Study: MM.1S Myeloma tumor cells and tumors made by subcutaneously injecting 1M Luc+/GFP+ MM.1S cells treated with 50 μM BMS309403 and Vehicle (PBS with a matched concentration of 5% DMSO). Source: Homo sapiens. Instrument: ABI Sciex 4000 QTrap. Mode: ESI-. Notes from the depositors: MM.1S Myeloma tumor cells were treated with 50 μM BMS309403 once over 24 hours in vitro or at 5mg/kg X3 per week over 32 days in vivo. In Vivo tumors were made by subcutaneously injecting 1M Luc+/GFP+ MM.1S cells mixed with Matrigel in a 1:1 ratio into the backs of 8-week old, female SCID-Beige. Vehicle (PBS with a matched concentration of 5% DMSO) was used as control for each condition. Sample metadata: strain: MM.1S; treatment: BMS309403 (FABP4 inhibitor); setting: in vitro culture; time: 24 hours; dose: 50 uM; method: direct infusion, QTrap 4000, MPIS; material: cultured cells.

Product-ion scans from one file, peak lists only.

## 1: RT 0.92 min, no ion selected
strong (>30%): 403.000 405.400 422.000 451.000
medium (5-30%): 474.800

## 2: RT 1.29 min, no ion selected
strong (>30%): 609.800 610.000 611.600 612.800 614.280 735.200

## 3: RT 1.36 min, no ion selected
strong (>30%): 426.800

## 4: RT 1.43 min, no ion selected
strong (>30%): 684.800

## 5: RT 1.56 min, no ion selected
strong (>30%): 567.000 580.000

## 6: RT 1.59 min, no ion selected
strong (>30%): 728.000

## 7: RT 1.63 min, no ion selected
strong (>30%): 478.600

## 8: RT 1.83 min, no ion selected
strong (>30%): 524.800

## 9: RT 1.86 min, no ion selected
strong (>30%): 818.800

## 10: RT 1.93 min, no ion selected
strong (>30%): 514.600

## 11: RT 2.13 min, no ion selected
strong (>30%): 680.600 683.600 684.800 694.400 695.700 699.200

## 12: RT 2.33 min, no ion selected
strong (>30%): 685.600

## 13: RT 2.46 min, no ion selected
strong (>30%): 673.200 692.800 694.200

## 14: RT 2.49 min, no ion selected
strong (>30%): 426.400

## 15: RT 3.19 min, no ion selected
strong (>30%): 492.800 502.000
medium (5-30%): 401.200 405.400 413.600 416.800 464.400 543.400

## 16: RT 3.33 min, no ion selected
strong (>30%): 484.600

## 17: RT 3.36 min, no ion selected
strong (>30%): 435.000

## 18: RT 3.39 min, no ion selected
strong (>30%): 691.000

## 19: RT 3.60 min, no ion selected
strong (>30%): 572.200

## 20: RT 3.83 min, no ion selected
strong (>30%): 766.400 766.733 767.000 767.800 768.667 778.667
medium (5-30%): 750.733 752.314 752.800 753.400 754.680 755.200 756.800 758.800 760.400 762.000 762.600 763.800 764.300 764.700 765.000 766.000 767.275 768.000 768.300 769.667 770.000 772.000 774.600 776.400 776.667 777.000 777.400 777.800 791.000
weak (<5%): 753.000

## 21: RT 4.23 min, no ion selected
strong (>30%): 812.000

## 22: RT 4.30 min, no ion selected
strong (>30%): 678.800

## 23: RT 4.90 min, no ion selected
strong (>30%): 927.200

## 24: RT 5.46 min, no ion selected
strong (>30%): 401.800 427.200
weak (<5%): 415.800 470.600

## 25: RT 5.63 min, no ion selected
strong (>30%): 585.000

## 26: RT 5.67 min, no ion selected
strong (>30%): 492.400

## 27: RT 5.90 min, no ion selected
strong (>30%): 856.000

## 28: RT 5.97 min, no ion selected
strong (>30%): 790.000 796.200 802.600 804.000 810.600

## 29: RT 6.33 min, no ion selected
strong (>30%): 485.800

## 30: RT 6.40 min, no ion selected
strong (>30%): 829.800
